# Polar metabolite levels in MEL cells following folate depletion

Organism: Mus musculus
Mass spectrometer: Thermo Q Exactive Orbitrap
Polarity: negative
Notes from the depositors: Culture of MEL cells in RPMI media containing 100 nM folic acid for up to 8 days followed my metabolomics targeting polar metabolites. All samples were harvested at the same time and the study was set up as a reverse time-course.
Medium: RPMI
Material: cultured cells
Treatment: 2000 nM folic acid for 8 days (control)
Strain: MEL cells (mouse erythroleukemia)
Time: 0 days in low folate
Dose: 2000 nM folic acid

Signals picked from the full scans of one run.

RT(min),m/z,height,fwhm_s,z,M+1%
17.40,125.901,3.4e4,27,-,-
17.42,84.009,4.0e5,9,-,-
17.45,250.949,2.4e5,186,-,-
17.45,117.020,2.0e5,9,-,-
17.45,95.980,1.7e5,41,-,-
17.45,406.904,1.2e5,193,-,-
17.47,96.978,1.2e5,18,-,-
17.57,128.036,4.3e5,65,-,-
17.57,101.025,2.4e5,20,-,-
17.60,116.929,3.8e5,9,-,-
17.60,117.020,2.2e5,18,1,7
17.72,84.009,3.9e5,18,-,-
17.72,407.904,2.6e4,133,-,-
17.77,110.025,2.4e5,48,-,-
17.82,414.847,3.0e4,149,-,-
17.82,251.948,2.4e4,115,-,-
17.87,116.929,4.2e5,23,-,-
17.87,111.009,2.5e5,84,-,-
17.87,96.978,1.1e5,23,-,-
17.87,410.838,2.4e4,124,-,-
17.90,84.009,3.6e5,11,-,-
17.90,172.971,3.3e5,198,-,-
17.90,154.960,1.0e5,175,-,-
17.92,120.973,2.7e5,161,-,-
17.92,110.025,2.3e5,18,-,-
17.92,314.887,9.0e4,205,-,-
17.92,176.937,2.7e4,131,-,-
17.92,288.896,2.4e4,142,-,-
18.03,134.048,6.3e4,110,-,-
18.03,376.863,5.4e4,110,-,-
18.03,125.901,3.5e4,12,-,-
18.05,154.973,2.9e4,98,-,-
18.08,84.009,5.3e5,14,-,-
18.08,121.030,1.7e5,36,-,-
18.08,332.898,4.4e4,116,-,-
18.13,96.978,1.1e5,14,-,-
18.13,354.880,8.0e4,113,-,-
18.13,392.865,3.5e4,181,-,-
18.15,96.970,3.2e5,6,-,-
18.15,105.020,1.8e5,60,-,-
18.20,156.909,5.5e4,15,-,-
18.23,96.970,2.9e5,12,-,-
18.28,84.009,4.2e5,21,-,-
18.28,336.870,3.5e4,112,-,-
18.30,154.948,5.1e4,29,-,-
18.30,276.902,3.4e4,71,-,-
18.35,99.009,1.2e5,11,-,-
18.35,114.952,4.3e4,254,-,-
18.35,125.900,3.2e4,27,-,-
18.40,254.920,1.2e5,136,-,-
18.45,96.970,3.5e5,35,-,-
18.45,138.020,6.7e4,465,-,-
18.45,91.040,4.0e4,208,-,-
18.48,112.936,4.9e4,210,-,-
18.50,158.909,6.6e4,31,-,-
18.53,116.929,3.0e5,18,-,-
18.53,156.909,1.7e5,30,-,-
18.53,160.911,5.7e4,32,-,-
18.55,157.910,4.3e4,29,-,-
18.55,294.913,3.2e4,66,-,-
18.58,146.966,3.8e5,29,-,-
18.58,316.895,3.4e4,36,-,-
18.58,460.845,2.9e4,12,-,-
18.60,482.826,3.3e4,8,-,-
18.60,382.867,2.6e4,8,-,-
18.63,128.036,4.5e5,30,-,-
18.63,388.866,3.4e4,8,-,-
18.63,355.880,3.2e4,11,-,-
18.63,441.848,3.1e4,6,-,-
18.63,125.900,2.8e4,22,-,-
18.63,300.918,2.5e4,22,-,-
18.65,139.052,4.2e4,214,-,-
18.65,391.869,2.7e4,6,-,-
18.68,101.025,2.4e5,40,-,-
18.68,112.988,5.2e4,27,-,-
18.68,488.828,3.0e4,6,-,-
18.68,424.855,2.6e4,7,-,-
18.70,120.973,3.6e5,33,-,-
18.70,110.025,2.9e5,52,-,-
18.70,105.020,1.7e5,38,-,-
18.70,194.953,8.7e4,93,-,-
18.70,470.839,3.6e4,9,-,-
18.70,682.774,3.5e4,6,-,-
18.70,169.992,2.5e4,332,-,-
18.73,117.020,2.5e5,52,-,-
18.73,894.706,4.6e4,7,-,-
18.75,156.944,3.9e5,19,-,-
18.75,204.914,1.5e5,13,-,-
18.75,112.041,5.8e4,465,-,-
18.75,768.741,4.8e4,9,-,-
18.75,841.721,4.7e4,7,-,-
18.75,836.060,4.6e4,7,-,-
18.75,735.755,3.6e4,7,-,-
18.75,117.056,3.3e4,16,-,-
18.78,76.970,2.0e5,184,-,-
18.78,74.962,4.7e4,9,-,-
18.80,84.009,4.9e5,89,-,-
18.80,200.958,4.4e5,59,-,-
18.80,134.986,2.1e5,27,-,-
18.80,138.942,7.9e4,20,-,-
18.80,196.936,6.2e4,6,-,-
18.80,292.909,6.0e4,13,-,-
18.80,269.249,3.7e4,12,-,-
18.83,222.916,3.0e5,19,-,-
18.83,116.072,1.4e5,130,-,-
18.83,127.052,5.5e4,18,-,-
18.85,95.980,2.2e5,173,-,-
18.85,262.908,2.0e5,19,-,-
18.85,244.906,1.8e5,14,-,-
18.85,288.888,1.2e5,13,-,-
18.85,160.965,8.2e4,20,-,-
18.85,109.041,8.2e4,75,-,-
18.85,123.057,7.8e4,23,-,-
18.85,373.886,6.3e4,12,-,-
18.87,306.923,3.2e5,50,-,-
18.87,332.902,1.8e5,19,-,-
18.87,232.925,1.2e5,10,-,-
18.87,591.804,1.1e5,7,-,-
18.87,310.879,1.1e5,10,-,-
18.90,328.880,2.4e5,53,-,-
18.90,364.875,2.4e5,9,-,-
18.90,99.009,1.8e5,103,-,-
18.90,101.981,1.1e5,28,-,-
18.90,576.805,9.7e4,10,-,-
18.90,331.895,9.7e4,7,-,-
18.90,87.045,6.4e4,11,-,-
18.92,122.963,4.9e5,14,-,-
18.92,246.899,2.5e5,31,-,-
18.92,122.961,1.7e5,14,-,-
18.92,124.041,1.5e5,115,-,-
18.92,408.857,1.4e5,10,-,-
18.92,394.853,1.3e5,13,-,-
18.92,350.871,7.4e4,16,-,-
18.94,349.391,2.4e5,11,-,-
18.94,311.892,2.2e5,13,-,-
18.94,369.387,1.8e5,34,-,-
18.94,188.928,1.7e5,14,-,-
18.94,122.931,1.6e5,13,-,-
18.94,188.869,1.5e5,10,-,-
18.94,412.887,1.4e5,13,-,-
18.94,611.803,1.2e5,14,-,-
18.94,434.845,1.1e5,14,-,-
18.94,377.912,1.1e5,11,-,-
18.97,102.056,1.7e5,43,-,-
18.97,228.839,1.2e5,10,-,-
18.97,134.048,1.0e5,7,-,-
18.99,180.927,2.8e5,35,-,-
18.99,402.373,2.0e5,33,-,-
18.99,472.850,9.5e4,10,-,-
19.02,707.775,3.2e5,26,-,-
19.02,600.818,2.9e5,23,-,-
19.02,314.920,2.1e5,33,-,-
19.02,188.956,2.1e5,31,-,-
19.02,228.817,2.0e5,17,-,-
19.02,228.914,1.8e5,16,-,-
19.02,399.872,1.8e5,11,-,-
19.02,82.086,1.7e5,28,-,-
19.02,629.789,1.4e5,9,-,-
19.04,99.007,5.3e5,31,-,-
19.04,228.923,5.0e5,13,-,-
19.04,386.882,4.5e5,24,-,-
19.04,124.002,3.3e5,30,-,-
19.04,438.867,2.8e5,44,-,-
19.04,439.865,2.8e5,13,-,-
19.04,286.891,2.3e5,20,-,-
19.04,440.831,2.2e5,31,-,-
19.04,384.877,2.1e5,23,-,-
19.04,122.922,2.1e5,18,-,-
19.04,664.785,1.8e5,17,-,-
19.06,207.954,4.7e5,37,-,-
19.06,673.800,4.6e5,17,-,-
19.06,294.922,4.6e5,33,-,-
19.06,454.353,4.4e5,21,-,-
19.06,878.716,4.3e5,24,-,-
19.06,100.989,4.3e5,14,-,-
19.06,567.832,3.9e5,21,-,-
19.06,588.838,3.8e5,28,-,-
19.06,205.966,3.4e5,17,-,-
19.06,73.978,3.1e5,13,-,-
19.06,208.955,2.8e5,18,-,-
19.06,779.765,2.7e5,27,-,-
19.06,294.918,2.7e5,30,-,-
19.06,383.890,2.6e5,23,-,-
19.06,966.687,2.3e5,21,-,-
19.06,187.956,2.3e5,33,-,-
19.06,73.977,2.2e5,26,-,-
19.06,141.982,2.2e5,21,-,-
19.06,468.857,1.8e5,13,-,-
19.06,346.889,1.8e5,11,-,-
19.06,229.026,1.6e5,20,-,-
19.06,100.952,1.5e5,38,-,-
19.06,136.041,1.5e5,14,-,-
19.06,101.013,1.4e5,35,-,-
19.06,83.726,1.4e5,27,-,-
19.09,874.053,4.0e5,21,-,-
19.09,684.113,3.8e5,18,-,-
19.09,706.785,3.6e5,27,-,-
19.09,291.896,3.6e5,31,-,-
19.09,129.020,3.1e5,20,-,-
19.09,558.819,3.0e5,7,-,-
19.09,103.412,2.8e5,27,-,-
19.09,420.866,2.5e5,23,-,-
19.09,244.964,2.5e5,33,-,-
19.09,692.787,2.3e5,27,-,-
19.09,293.920,2.3e5,11,-,-
19.09,832.746,2.3e5,23,-,-
19.09,142.983,2.0e5,37,-,-
19.09,294.882,1.8e5,28,-,-
19.09,100.219,1.5e5,30,-,-
19.11,951.195,4.5e5,11,2,87
19.11,719.434,4.4e5,16,-,-
19.11,838.731,4.3e5,27,-,-
19.11,183.984,4.0e5,21,-,-
19.11,355.902,4.0e5,26,-,-
19.11,270.929,4.0e5,31,-,-
19.11,860.722,3.7e5,17,-,-
19.11,103.414,2.9e5,21,-,-
19.11,303.910,2.9e5,23,-,-
19.11,70.313,2.6e5,27,-,-
19.11,918.714,2.0e5,13,-,-
19.11,296.920,1.8e5,33,-,-
19.11,150.963,1.8e5,24,-,-
19.11,840.765,1.7e5,17,-,-
19.11,97.525,9.1e4,10,-,-
19.13,944.364,5.3e5,17,-,-
19.13,449.862,4.9e5,26,-,-
19.13,909.040,4.9e5,18,-,-
19.13,79.865,4.2e5,23,-,-
19.13,354.894,4.0e5,21,-,-
19.13,91.638,4.0e5,24,-,-
19.13,909.374,3.8e5,33,-,-
19.13,79.864,3.3e5,23,-,-
19.13,697.443,3.0e5,16,-,-
19.13,505.836,3.0e5,26,-,-
19.13,904.204,2.8e5,20,-,-
19.13,366.886,2.7e5,23,-,-
19.13,931.364,2.7e5,20,-,-
19.13,76.200,2.6e5,21,-,-
19.13,392.856,2.5e5,16,-,-
19.13,944.696,2.5e5,26,-,-
19.13,611.803,2.3e5,7,-,-
19.13,352.863,2.2e5,26,-,-
19.13,188.871,2.1e5,27,-,-
19.13,648.456,2.1e5,16,-,-
19.13,76.199,2.1e5,27,-,-
19.13,85.751,2.0e5,23,-,-
19.13,85.752,2.0e5,23,-,-
19.13,87.974,2.0e5,21,-,-
19.13,967.186,1.9e5,13,-,-
19.13,402.886,1.9e5,28,-,-
19.13,315.903,1.8e5,28,-,-
19.13,87.973,1.8e5,21,-,-
19.13,73.728,1.2e5,37,-,-
19.16,661.452,4.9e5,23,-,-
19.16,726.782,4.9e5,10,-,-
19.16,590.817,4.0e5,26,-,-
19.16,489.855,3.9e5,28,-,-
19.16,538.822,2.6e5,30,-,-
19.16,812.750,2.5e5,26,-,-
19.16,189.026,2.3e5,17,-,-
19.16,122.932,2.3e5,17,-,-
19.16,887.713,2.3e5,11,-,-
19.16,397.861,2.3e5,43,-,-
19.16,82.973,1.8e5,34,-,-
19.16,826.234,1.8e5,17,-,-
19.16,454.854,1.8e5,16,-,-
19.16,81.991,1.8e5,17,-,-
19.16,601.807,1.6e5,26,-,-
19.18,527.332,4.5e5,17,2,58
19.18,202.953,3.6e5,27,-,-
19.18,966.353,3.0e5,17,-,-
19.18,311.892,2.7e5,13,-,-
19.18,271.938,2.3e5,21,-,-
19.18,82.087,2.2e5,26,-,-
19.18,123.013,2.2e5,27,-,-
19.18,917.705,1.7e5,10,-,-
19.18,614.305,1.4e5,11,-,-
19.18,93.860,1.2e5,20,-,-
19.20,620.816,5.4e5,16,-,-
19.20,134.974,4.0e5,33,-,-
19.20,315.403,3.8e5,11,-,-
19.20,344.879,3.7e5,28,-,-
19.20,697.110,3.6e5,23,-,-
19.20,378.888,3.3e5,31,-,-
19.20,156.955,3.2e5,23,-,-
19.20,256.927,2.9e5,23,-,-
19.20,478.859,2.4e5,40,-,-
19.20,923.368,2.3e5,16,-,-
19.20,394.853,1.2e5,20,-,-
19.20,294.734,1.2e5,17,-,-
19.23,931.030,4.6e5,20,-,-
19.23,932.701,4.0e5,27,-,-
19.23,356.905,3.9e5,31,-,-
19.23,190.956,3.0e5,30,-,-
19.23,813.741,3.0e5,18,-,-
19.23,333.900,2.9e5,35,-,-
19.23,720.270,2.7e5,21,2,88
19.23,485.855,2.3e5,33,-,-
19.23,746.758,2.2e5,24,-,-
19.23,417.859,2.2e5,40,-,-
19.23,377.912,1.9e5,13,-,-
19.23,228.815,1.5e5,17,-,-
19.23,400.599,9.8e4,10,-,-
19.25,228.923,5.4e5,17,-,-
19.25,419.868,3.6e5,26,-,-
19.25,817.404,3.1e5,26,-,-
19.25,655.293,2.2e5,16,2,123
19.25,452.854,2.1e5,16,-,-
19.27,522.865,5.5e5,31,-,-
19.27,122.972,4.7e5,41,-,-
19.27,334.918,3.3e5,11,-,-
19.27,145.979,3.1e5,41,-,-
19.27,349.391,2.5e5,11,-,-
19.27,253.928,1.7e5,34,-,-
19.27,359.893,1.7e5,31,-,-
19.27,228.819,1.7e5,16,-,-
19.27,188.855,1.5e5,26,-,-
19.27,91.745,1.1e5,13,-,-
19.27,295.038,8.4e4,7,-,-
19.30,228.942,4.8e5,35,-,-
19.30,211.953,3.2e5,33,-,-
19.30,558.819,3.2e5,6,-,-
19.30,122.932,1.9e5,13,-,-
19.30,96.978,1.6e5,94,-,-
19.30,123.005,1.5e5,14,-,-
19.30,100.953,1.2e5,17,-,-
19.30,468.856,1.0e5,9,-,-
19.32,122.976,1.3e5,21,-,-
19.32,101.014,9.8e4,14,-,-
19.32,384.877,8.3e4,11,-,-
19.35,644.788,1.6e5,13,-,-
19.35,662.775,1.0e5,14,-,-
19.35,232.925,8.6e4,17,-,-
19.37,503.825,1.1e5,10,-,-
19.37,293.920,1.1e5,10,-,-
19.39,266.930,4.6e5,24,-,-
19.39,412.887,1.5e5,9,-,-
19.39,228.842,8.1e4,9,-,-
19.42,332.902,2.0e5,23,-,-
19.42,434.844,1.6e5,26,-,-
19.42,123.014,1.3e5,16,-,-
19.42,905.698,1.1e5,9,-,-
19.44,188.949,4.1e5,11,-,-
19.44,372.895,3.4e5,48,-,-
19.44,832.717,1.4e5,10,-,-
19.44,292.909,9.2e4,16,-,-
19.46,885.701,9.0e4,9,-,-
19.46,100.991,8.3e4,17,-,-
19.46,865.379,8.1e4,9,-,-
19.46,271.947,7.6e4,7,-,-
19.49,620.788,2.8e5,11,-,-
19.49,222.916,2.7e5,20,-,-
19.49,673.772,2.5e5,11,-,-
19.49,587.800,2.4e5,11,-,-
19.49,567.804,2.1e5,16,-,-
19.49,946.672,1.9e5,11,-,-
19.49,852.716,1.6e5,10,-,-
19.49,409.358,9.9e4,13,-,-
19.49,938.681,8.0e4,6,-,-
19.49,288.888,7.2e4,11,-,-
19.51,640.784,2.6e5,11,-,-
19.51,342.884,2.4e5,14,-,-
19.51,693.767,2.3e5,13,-,-
19.51,726.754,2.2e5,10,-,-
19.51,262.908,2.0e5,23,-,-
19.51,746.749,1.9e5,13,-,-
19.51,779.737,1.8e5,7,-,-
19.51,116.929,1.8e5,17,-,-
19.51,799.733,1.4e5,13,-,-
19.51,461.838,1.2e5,11,-,-
19.51,668.766,1.1e5,10,-,-
19.51,112.986,1.0e5,99,-,-
19.51,376.372,8.3e4,10,-,-
19.54,840.707,3.9e5,10,-,-
19.54,734.740,3.0e5,10,-,-
19.54,356.376,1.2e5,9,-,-
19.54,188.852,5.0e4,7,-,-
19.56,562.802,4.8e5,11,-,-
19.56,595.787,1.6e5,7,-,-
19.56,681.758,1.4e5,7,-,-
19.56,648.771,1.4e5,6,-,-
19.56,701.754,1.3e5,7,-,-
19.56,101.981,1.1e5,23,-,-
19.56,392.882,1.0e5,12,-,-
19.56,575.791,9.0e4,6,-,-
19.56,432.875,7.6e4,7,-,-
19.56,328.890,7.0e4,14,-,-
19.56,178.976,6.3e4,19,-,-
19.56,160.965,6.1e4,13,-,-
19.58,383.857,2.7e5,9,-,-
19.58,134.986,2.2e5,20,-,-
19.58,856.681,2.1e5,6,-,-
19.58,750.716,1.7e5,7,-,-
19.58,500.827,1.5e5,10,-,-
19.58,326.910,1.3e5,12,-,-
19.58,656.758,1.1e5,6,-,-
19.58,636.762,1.1e5,6,-,-
19.58,603.774,1.0e5,7,-,-
19.58,962.645,9.7e4,6,-,-
19.58,160.062,3.7e4,9,-,-
